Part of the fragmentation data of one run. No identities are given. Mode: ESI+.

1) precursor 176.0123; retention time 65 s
m/e, relative abundance
90.983, 85
97.994, 616
98.990, 73
101.002, 255
106.999, 560
107.994, 64
115.970, 42
116.004, 272
125.007, 74
129.986, 87
137.001, 1000
137.999, 146
138.956, 44
138.995, 47
140.008, 69
144.984, 45
146.006, 726
147.004, 71

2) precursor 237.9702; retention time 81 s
m/e, relative abundance
97.992, 70
116.965, 70
142.135, 67
145.986, 67
154.934, 70
155.971, 70
158.957, 122
162.945, 70
162.972, 1000
176.972, 98
177.125, 70
177.979, 68
180.983, 270
194.981, 75
195.945, 70
207.951, 65
210.109, 73
227.130, 76

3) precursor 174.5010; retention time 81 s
m/e, relative abundance
89.975, 49
90.982, 46
97.993, 638
98.992, 54
106.999, 416
107.996, 46
114.989, 49
116.004, 294
116.967, 42
117.914, 51
119.998, 44
129.991, 49
131.998, 49
137.001, 1000
137.999, 81
146.005, 669
147.006, 120
156.958, 54

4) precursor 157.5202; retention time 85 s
m/e, relative abundance
90.982, 41
97.993, 1000
100.114, 41
106.998, 564
107.997, 69
108.999, 89
113.961, 48
116.004, 465
116.976, 90
117.002, 75
137.000, 924
137.130, 55
137.996, 114
146.005, 932
147.007, 61
148.003, 44

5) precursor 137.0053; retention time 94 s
m/e, relative abundance
89.977, 50
90.990, 49
97.993, 1000
99.988, 69
100.004, 50
101.010, 58
105.984, 57
106.021, 54
106.999, 625
107.999, 104
108.997, 60
109.011, 146
110.997, 58
115.004, 52
116.004, 204
123.990, 52
125.005, 56
134.980, 80

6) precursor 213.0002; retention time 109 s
m/e, relative abundance
97.994, 203
107.000, 258
114.980, 50
116.005, 67
125.986, 137
135.053, 107
136.902, 55
136.974, 50
137.001, 1000
137.998, 141
138.938, 44
146.006, 515
147.004, 190
147.118, 46
158.014, 51
176.009, 295
211.068, 49
211.091, 44

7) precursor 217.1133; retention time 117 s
m/e, relative abundance
97.995, 296
106.998, 463
116.007, 129
134.955, 117
137.000, 1000
138.000, 266
138.998, 98
140.999, 117
146.006, 737
148.004, 93
149.002, 145
157.012, 98
176.008, 267
177.078, 72
178.000, 76
178.944, 264
196.952, 76
200.999, 85

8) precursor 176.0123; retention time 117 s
m/e, relative abundance
89.981, 74
97.993, 1000
98.993, 71
100.077, 74
101.001, 393
103.000, 63
106.999, 526
107.983, 66
114.980, 73
116.997, 74
137.002, 514
137.025, 82
137.098, 68
137.991, 63
138.957, 77
146.005, 448
155.011, 93
158.118, 111

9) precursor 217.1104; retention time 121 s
m/e, relative abundance
49.049, 73
97.993, 219
98.990, 63
106.997, 94
116.003, 110
134.954, 114
137.001, 1000
137.999, 219
139.002, 205
140.995, 101
141.170, 65
146.006, 725
147.002, 71
176.007, 172
178.003, 124
178.944, 174
196.953, 65
215.085, 81

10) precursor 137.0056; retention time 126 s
m/e, relative abundance
89.977, 53
90.942, 45
97.993, 685
99.990, 51
100.003, 59
100.988, 45
105.980, 102
106.999, 1000
107.996, 104
109.008, 96
114.985, 49
116.004, 406
116.926, 42
116.999, 49
119.932, 51
123.985, 41
125.009, 46

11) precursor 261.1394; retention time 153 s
m/e, relative abundance
51.917, 654
61.979, 568
101.944, 593
134.955, 518
137.996, 765
144.042, 568
146.934, 630
150.952, 580
168.955, 531
177.950, 543
180.943, 1000
183.096, 605
184.026, 605
186.962, 630
194.911, 642
199.981, 642
217.941, 691
259.108, 617

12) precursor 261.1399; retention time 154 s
m/e, relative abundance
80.960, 581
128.067, 581
134.957, 642
146.012, 568
149.053, 581
158.946, 605
162.974, 1000
180.945, 988
184.031, 642
184.953, 642
201.126, 741
214.071, 840
219.094, 791
219.954, 605
222.048, 654
223.950, 802
235.194, 581
237.001, 605

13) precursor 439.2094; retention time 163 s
m/e, relative abundance
139.036, 198
193.085, 190
221.112, 244
245.110, 337
263.996, 198
274.162, 225
287.918, 271
289.108, 194
307.112, 1000
308.116, 392
312.957, 209
335.117, 198
340.376, 244
405.181, 279
415.161, 194
419.200, 217
437.171, 322
437.231, 209

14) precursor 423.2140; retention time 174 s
m/e, relative abundance
109.096, 446
153.092, 530
161.053, 681
191.066, 410
193.083, 566
233.117, 404
245.115, 512
275.118, 428
289.172, 554
291.116, 385
293.135, 1000
389.151, 548
389.193, 783
391.169, 813
391.207, 560
394.189, 422
420.179, 404
421.181, 765

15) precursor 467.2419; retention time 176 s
m/e, relative abundance
121.062, 215
161.055, 207
193.081, 185
209.076, 223
235.093, 1000
236.095, 198
257.119, 195
259.127, 217
295.076, 220
317.132, 192
335.144, 885
336.149, 277
412.283, 655
430.291, 595
433.219, 257
434.213, 177
435.198, 273
465.201, 298

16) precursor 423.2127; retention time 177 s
m/e, relative abundance
149.094, 204
191.064, 273
193.081, 301
202.086, 193
245.113, 191
265.103, 216
289.105, 369
291.121, 499
293.139, 226
307.116, 358
373.168, 234
374.165, 179
387.178, 181
389.193, 666
390.194, 194
391.174, 238
405.190, 314
421.182, 1000

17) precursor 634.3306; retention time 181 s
m/e, relative abundance
181.005, 86
181.998, 76
184.095, 91
189.117, 68
216.136, 75
224.045, 75
244.131, 152
264.159, 110
280.107, 149
281.130, 86
282.101, 75
300.062, 72
339.151, 74
391.210, 126
548.296, 90
616.298, 1000
617.303, 293
618.295, 275

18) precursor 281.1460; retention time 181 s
m/e, relative abundance
98.975, 629
105.068, 638
112.991, 543
143.086, 600
147.118, 562
149.055, 534
160.125, 543
179.037, 514
185.792, 714
201.075, 534
203.109, 610
225.083, 543
245.118, 543
249.104, 562
249.900, 543
256.130, 572
279.162, 953
279.195, 1000

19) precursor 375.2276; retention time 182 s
m/e, relative abundance
138.057, 154
145.100, 237
177.094, 189
194.040, 159
211.155, 156
215.103, 302
215.149, 178
217.090, 156
231.134, 151
245.155, 154
259.131, 208
299.111, 213
339.249, 175
343.187, 1000
344.193, 218
345.202, 164
357.200, 224
373.192, 358

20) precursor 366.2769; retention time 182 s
m/e, relative abundance
107.087, 443
119.093, 300
147.098, 410
151.076, 433
164.144, 1000
167.104, 548
173.134, 452
185.130, 371
194.158, 510
231.061, 319
243.057, 319
245.155, 538
289.074, 305
330.242, 824
331.247, 762
346.236, 386
348.253, 624
349.260, 471

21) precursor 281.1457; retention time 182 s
m/e, relative abundance
134.062, 386
145.109, 457
149.101, 479
162.022, 479
162.971, 421
166.101, 371
172.071, 464
172.120, 443
178.067, 450
183.076, 393
185.096, 486
193.084, 814
221.104, 386
223.094, 1000
230.091, 421
241.162, 386
253.198, 543
265.138, 550

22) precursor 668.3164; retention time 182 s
m/e, relative abundance
120.081, 145
242.094, 179
249.095, 165
262.156, 160
299.106, 162
321.143, 157
322.161, 145
325.137, 230
339.152, 1000
378.164, 189
422.186, 719
423.183, 225
522.680, 145
583.264, 172
588.284, 191
632.312, 654
633.314, 336
665.284, 182

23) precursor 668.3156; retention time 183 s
m/e, relative abundance
109.065, 287
128.033, 234
153.018, 381
296.121, 225
302.131, 299
325.137, 504
339.149, 697
340.156, 275
422.189, 1000
423.193, 287
435.098, 221
449.218, 340
453.230, 271
463.122, 225
501.286, 234
585.247, 385
632.314, 603
633.316, 225

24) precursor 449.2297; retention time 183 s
m/e, relative abundance
111.068, 428
203.104, 572
235.089, 798
257.111, 591
277.137, 698
309.132, 597
315.158, 566
317.138, 1000
318.143, 591
319.152, 874
335.144, 428
373.166, 453
375.220, 440
383.128, 566
399.206, 484
401.191, 421
417.190, 748
419.205, 478

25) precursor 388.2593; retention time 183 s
m/e, relative abundance
106.997, 287
161.101, 354
177.087, 565
204.094, 297
205.088, 412
229.120, 373
259.128, 488
308.980, 368
309.104, 292
312.197, 388
313.182, 493
357.164, 1000
357.201, 679
358.167, 589
359.176, 603
371.184, 479
386.128, 416
386.233, 373

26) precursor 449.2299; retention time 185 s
m/e, relative abundance
143.083, 362
229.159, 448
235.097, 529
245.114, 484
257.110, 389
265.099, 398
277.138, 376
317.135, 855
335.151, 421
341.172, 389
375.218, 525
383.121, 326
389.204, 353
415.210, 552
416.213, 376
417.190, 1000
419.188, 348
447.232, 479

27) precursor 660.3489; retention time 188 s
m/e, relative abundance
198.111, 136
224.047, 131
229.093, 127
244.131, 125
254.130, 98
276.158, 200
280.110, 171
281.105, 82
282.105, 137
357.131, 111
416.202, 82
579.714, 78
642.314, 1000
643.314, 331
644.311, 412
645.313, 136
646.299, 113
658.359, 85

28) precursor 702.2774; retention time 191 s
m/e, relative abundance
219.071, 269
223.101, 264
265.159, 280
323.125, 342
332.187, 373
335.186, 301
346.199, 269
375.216, 549
409.216, 269
424.158, 295
492.159, 337
504.235, 285
583.236, 420
611.290, 275
619.719, 285
630.300, 912
666.278, 1000
667.274, 808

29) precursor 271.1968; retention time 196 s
m/e, relative abundance
86.931, 754
140.108, 630
145.102, 713
164.044, 822
182.974, 726
192.139, 685
193.093, 630
207.099, 685
211.085, 713
225.145, 672
233.050, 644
241.066, 713
241.100, 946
251.194, 658
253.243, 1000
254.013, 808
255.078, 672
260.140, 754

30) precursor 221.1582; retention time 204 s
m/e, relative abundance
105.068, 517
106.985, 517
111.112, 540
134.954, 506
140.991, 529
151.045, 644
161.093, 1000
162.974, 1000
163.070, 885
173.070, 506
175.055, 540
175.116, 609
182.054, 586
185.083, 621
203.109, 586
204.094, 598
219.009, 632
219.106, 644

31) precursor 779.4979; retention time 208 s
m/e, relative abundance
341.207, 117
388.243, 54
401.230, 1000
402.231, 293
403.236, 66

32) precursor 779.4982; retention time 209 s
m/e, relative abundance
341.210, 126
342.210, 45
388.245, 82
401.229, 1000
402.232, 273
403.233, 49

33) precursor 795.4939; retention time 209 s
m/e, relative abundance
341.209, 168
342.211, 46
366.261, 47
400.221, 95
401.230, 1000
402.233, 198
403.240, 84
417.224, 428
418.230, 102

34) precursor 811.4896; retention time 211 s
m/e, relative abundance
107.050, 69
161.098, 64
357.204, 76
385.197, 106
390.146, 64
399.208, 125
400.214, 120
401.229, 93
402.225, 66
407.057, 64
415.211, 124
417.224, 1000
418.227, 318
419.234, 75
420.235, 110
421.093, 94
422.095, 90
641.903, 70

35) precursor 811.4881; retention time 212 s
m/e, relative abundance
208.061, 50
302.141, 51
343.186, 71
357.203, 108
359.218, 61
361.234, 66
374.152, 51
382.106, 53
385.196, 94
399.216, 88
400.216, 94
401.220, 79
417.223, 1000
418.073, 84
418.227, 358
419.239, 104
420.094, 135
422.095, 69

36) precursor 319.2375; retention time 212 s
m/e, relative abundance
105.068, 108
119.084, 88
143.042, 95
162.972, 1000
178.168, 98
180.985, 244
187.113, 93
197.123, 100
219.177, 92
240.986, 729
241.992, 97
244.094, 92
261.182, 120
285.221, 107
299.200, 125
301.215, 190
315.105, 90
317.168, 137

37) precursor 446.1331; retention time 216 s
m/e, relative abundance
105.068, 577
113.016, 287
139.028, 355
141.025, 341
141.045, 763
146.976, 197
154.044, 222
175.005, 280
190.017, 462
191.051, 190
206.049, 1000
208.050, 652
209.050, 341
214.100, 204
249.164, 197
410.143, 280
412.142, 398
444.241, 215

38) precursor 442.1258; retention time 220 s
m/e, relative abundance
105.068, 74
141.044, 105
142.051, 44
148.885, 43
169.107, 42
174.082, 187
208.073, 52
210.062, 335
211.063, 226
212.058, 262
213.064, 56
253.106, 45
328.248, 43
348.043, 47
357.134, 42
438.113, 43
439.116, 623
440.109, 1000

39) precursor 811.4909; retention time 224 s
m/e, relative abundance
357.203, 120
385.198, 78
400.222, 58
417.225, 1000
418.227, 209

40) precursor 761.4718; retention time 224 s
m/e, relative abundance
341.209, 48
357.202, 176
367.207, 134
368.213, 54
385.196, 96
400.216, 61
417.222, 1000
418.227, 256
419.229, 58

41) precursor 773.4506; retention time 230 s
m/e, relative abundance
210.083, 69
279.154, 40
341.166, 47
342.214, 44
359.217, 818
360.216, 160
361.226, 74
436.085, 53
436.129, 82
437.191, 1000
438.113, 53
438.197, 219
439.193, 89
456.056, 52

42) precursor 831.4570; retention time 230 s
m/e, relative abundance
195.999, 60
212.104, 65
220.103, 60
343.180, 67
349.685, 61
377.207, 61
399.248, 77
418.237, 83
419.239, 67
420.142, 60
437.193, 1000
438.142, 144
438.196, 421
439.202, 99
443.233, 60
446.009, 63
453.165, 192
589.308, 63

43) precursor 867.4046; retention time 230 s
m/e, relative abundance
177.027, 63
196.068, 70
231.033, 61
359.205, 68
366.119, 58
437.186, 258
438.190, 82
453.165, 1000
454.058, 139
454.169, 272
455.161, 204
456.162, 92
457.068, 58
458.064, 68
503.221, 62
516.175, 59
623.042, 58
692.866, 79

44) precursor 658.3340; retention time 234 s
m/e, relative abundance
133.100, 229
169.075, 162
230.152, 333
236.082, 187
292.113, 432
293.109, 214
294.105, 243
299.162, 164
311.126, 153
429.233, 201
465.215, 151
608.269, 1000
609.280, 233
610.265, 476
612.251, 147
640.297, 879
641.298, 495
642.298, 367

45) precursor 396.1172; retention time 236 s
m/e, relative abundance
65.008, 350
94.064, 1000
103.052, 368
136.971, 319
156.087, 452
185.133, 313
197.095, 338
197.129, 301
213.091, 319
220.140, 313
249.082, 313
265.129, 301
300.121, 362
351.179, 313
376.226, 319
394.118, 350
394.253, 338
394.367, 307

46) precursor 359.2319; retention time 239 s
m/e, relative abundance
109.099, 204
121.103, 197
145.044, 193
145.103, 358
157.102, 215
185.132, 193
217.166, 193
222.154, 197
243.137, 336
261.184, 1000
279.068, 193
287.155, 212
299.197, 751
325.093, 270
327.193, 482
341.206, 208
343.226, 354
357.202, 237

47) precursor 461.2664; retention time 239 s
m/e, relative abundance
137.013, 256
139.029, 865
140.067, 266
204.031, 348
206.052, 396
209.141, 266
212.078, 246
235.160, 309
249.988, 246
256.079, 324
329.170, 251
385.197, 246
396.150, 290
397.154, 256
399.153, 391
416.211, 290
428.070, 1000
459.247, 440

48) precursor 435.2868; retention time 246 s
m/e, relative abundance
174.103, 675
176.101, 240
196.070, 283
201.089, 210
210.081, 265
235.129, 1000
261.145, 560
357.208, 200
359.217, 214
361.233, 588
386.278, 218
398.144, 507
399.252, 281
400.140, 386
400.251, 226
401.265, 465
402.300, 200
417.261, 655

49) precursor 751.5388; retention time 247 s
m/e, relative abundance
109.061, 90
178.080, 83
196.074, 91
235.136, 97
239.031, 81
261.155, 84
327.224, 269
339.155, 84
343.129, 88
361.242, 79
372.157, 84
387.251, 1000
388.252, 652
389.260, 184
418.232, 84
429.206, 84
441.916, 81
551.015, 83

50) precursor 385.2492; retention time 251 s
m/e, relative abundance
125.044, 468
155.083, 437
164.029, 484
206.132, 484
219.062, 468
226.123, 476
228.214, 484
260.862, 437
268.139, 421
305.114, 460
308.970, 794
324.914, 421
325.215, 595
328.654, 476
338.202, 492
343.133, 1000
347.152, 452
383.219, 952

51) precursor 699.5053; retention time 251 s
m/e, relative abundance
153.915, 93
245.115, 98
246.162, 107
247.169, 135
286.185, 93
288.164, 108
288.918, 118
301.171, 147
343.220, 117
344.233, 165
359.217, 313
360.222, 148
361.235, 1000
362.233, 460
363.242, 110
385.226, 117
431.088, 97
687.251, 103

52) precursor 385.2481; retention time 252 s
m/e, relative abundance
155.105, 325
197.090, 388
206.130, 344
207.096, 494
214.990, 494
228.066, 325
247.098, 431
275.099, 337
289.170, 350
294.155, 337
305.245, 381
307.117, 331
307.187, 744
317.689, 456
325.214, 869
327.221, 513
343.132, 700
383.221, 1000

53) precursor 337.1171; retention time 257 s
m/e, relative abundance
107.084, 412
179.963, 404
194.148, 291
211.071, 283
246.076, 221
257.977, 511
258.225, 228
258.998, 224
259.171, 221
281.190, 224
287.228, 423
299.200, 276
303.224, 309
316.262, 908
317.264, 1000
334.274, 338
335.220, 305
335.275, 776

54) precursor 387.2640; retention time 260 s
m/e, relative abundance
128.065, 284
152.047, 279
191.076, 259
201.066, 279
226.174, 259
291.162, 363
299.125, 259
301.215, 244
305.138, 259
308.970, 323
309.171, 453
311.140, 289
325.216, 508
327.228, 1000
328.126, 254
328.238, 388
379.763, 244
385.232, 831

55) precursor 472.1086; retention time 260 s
m/e, relative abundance
135.087, 172
155.038, 178
174.102, 1000
175.109, 249
176.098, 522
196.046, 163
210.079, 781
212.076, 700
213.077, 220
214.078, 175
248.138, 208
251.097, 163
389.341, 193
397.239, 169
434.116, 596
436.114, 333
438.117, 386
470.096, 579

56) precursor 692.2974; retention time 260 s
m/e, relative abundance
163.077, 75
217.031, 78
224.146, 83
233.181, 75
256.132, 111
266.117, 77
270.157, 75
328.174, 80
356.258, 1000
357.257, 294
359.177, 238
371.213, 102
456.158, 77
606.301, 78
642.231, 185
674.264, 204
675.269, 143
692.288, 124

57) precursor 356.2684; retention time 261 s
m/e, relative abundance
139.120, 255
147.115, 207
149.111, 202
149.135, 197
191.092, 269
201.021, 216
257.115, 236
278.171, 461
288.915, 269
291.156, 361
299.153, 332
309.030, 250
309.172, 481
313.218, 211
315.112, 211
316.198, 231
325.178, 279
327.155, 1000

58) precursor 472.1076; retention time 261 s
m/e, relative abundance
174.102, 1000
175.105, 83
176.102, 331
194.122, 73
208.065, 109
210.078, 720
212.078, 418
213.076, 135
246.045, 74
281.066, 83
433.509, 73
434.117, 340
435.118, 222
436.116, 411
437.121, 93
438.110, 84
470.094, 401
470.208, 93

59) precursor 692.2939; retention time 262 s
m/e, relative abundance
231.154, 64
266.135, 99
292.113, 74
315.197, 73
327.163, 112
356.255, 1000
357.259, 418
358.261, 68
359.184, 74
359.216, 73
526.285, 84
642.245, 65
643.229, 72
662.254, 72
674.254, 260
675.265, 201
676.249, 154
677.253, 69

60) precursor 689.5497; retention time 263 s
m/e, relative abundance
169.071, 60
170.079, 70
230.154, 47
292.112, 47
327.157, 88
356.255, 1000
357.257, 427
358.253, 45
360.187, 42
674.260, 106
675.262, 46

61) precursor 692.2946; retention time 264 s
m/e, relative abundance
116.071, 70
244.135, 61
266.133, 60
292.109, 91
294.108, 52
310.110, 45
345.244, 45
356.255, 1000
357.257, 419
358.262, 93
359.184, 55
562.244, 54
642.231, 60
643.233, 89
644.238, 78
674.260, 138
676.259, 125
690.252, 49

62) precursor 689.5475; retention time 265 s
m/e, relative abundance
228.137, 47
230.154, 142
280.108, 50
292.107, 44
327.192, 51
356.256, 1000
357.260, 285
358.262, 42
359.180, 46
371.199, 44
606.246, 45
608.246, 42
642.230, 80
659.245, 42
660.214, 42
674.255, 120
675.258, 42

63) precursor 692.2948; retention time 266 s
m/e, relative abundance
228.136, 103
230.155, 174
244.104, 103
257.140, 133
280.108, 109
292.111, 312
294.100, 99
327.187, 183
356.254, 1000
357.257, 446
371.203, 97
385.234, 117
606.258, 108
642.244, 151
674.264, 273
675.260, 281
676.261, 136
677.258, 118

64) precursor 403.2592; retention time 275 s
m/e, relative abundance
133.098, 147
135.115, 127
155.105, 132
165.061, 183
230.166, 133
247.173, 168
325.211, 473
326.219, 364
327.229, 782
328.232, 249
341.208, 124
343.169, 140
343.223, 1000
344.231, 203
358.204, 130
385.235, 369
386.241, 348
401.223, 348

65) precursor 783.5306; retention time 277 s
m/e, relative abundance
107.967, 80
210.184, 72
227.187, 107
250.167, 74
253.160, 83
325.214, 149
327.191, 105
327.227, 96
343.226, 105
385.244, 99
386.240, 193
387.254, 116
401.231, 168
403.246, 1000
404.248, 257
443.234, 78
515.968, 77
725.326, 74

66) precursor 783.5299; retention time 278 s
m/e, relative abundance
217.160, 78
229.171, 61
236.141, 60
255.169, 69
261.147, 62
268.194, 68
315.184, 73
325.214, 202
326.215, 82
327.230, 250
343.223, 184
385.237, 103
388.273, 60
402.959, 59
403.246, 1000
404.251, 300
405.249, 114
419.241, 61

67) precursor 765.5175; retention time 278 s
m/e, relative abundance
226.956, 45
299.177, 44
325.214, 119
383.216, 58
385.234, 1000
386.237, 187
387.248, 62
388.248, 59
389.254, 47
395.246, 41
401.232, 76
403.248, 106
479.039, 41

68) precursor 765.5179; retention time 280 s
m/e, relative abundance
325.213, 93
326.219, 100
327.219, 82
343.221, 43
383.217, 91
385.236, 1000
386.240, 241
387.251, 48
402.232, 49
403.245, 128
404.254, 54

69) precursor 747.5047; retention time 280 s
m/e, relative abundance
129.080, 57
165.071, 48
258.112, 59
276.901, 50
301.239, 60
325.215, 99
327.225, 48
328.233, 49
365.217, 51
385.233, 1000
386.235, 305
387.249, 76
403.241, 108
450.104, 55
525.747, 58
531.306, 50
549.330, 75
745.392, 56

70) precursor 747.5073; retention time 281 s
m/e, relative abundance
153.045, 99
198.178, 114
268.057, 95
283.102, 93
303.135, 88
313.197, 88
327.231, 93
329.168, 95
342.222, 90
355.189, 99
363.249, 90
372.149, 95
385.233, 1000
386.238, 297
403.247, 91
429.054, 97
681.319, 118
745.390, 90

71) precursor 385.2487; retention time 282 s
m/e, relative abundance
121.060, 45
235.127, 86
253.108, 53
307.155, 42
309.204, 1000
310.207, 203
325.211, 41
383.219, 51

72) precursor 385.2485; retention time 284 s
m/e, relative abundance
149.091, 63
198.145, 41
211.060, 91
235.130, 74
291.193, 63
307.157, 60
309.202, 1000
310.206, 184
325.208, 80
327.231, 47
383.218, 47

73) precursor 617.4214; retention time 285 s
m/e, relative abundance
103.986, 101
129.074, 97
145.018, 155
155.108, 105
169.040, 103
187.065, 142
188.078, 146
235.124, 107
257.064, 105
257.111, 179
303.234, 112
309.209, 101
311.142, 125
312.166, 105
313.176, 204
331.185, 1000
332.189, 217
333.204, 204

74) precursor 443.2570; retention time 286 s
m/e, relative abundance
119.082, 77
203.143, 46
251.200, 48
269.210, 43
323.198, 98
331.182, 48
383.218, 1000
384.222, 331
385.228, 75
401.228, 106
402.227, 45

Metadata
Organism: Cyanobacteria
MS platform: maXis
Preparation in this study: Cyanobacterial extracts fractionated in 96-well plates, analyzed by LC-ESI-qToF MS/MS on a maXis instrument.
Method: LC-ESI-qToF MS/MS, maXis
Study: Cyanobacteria
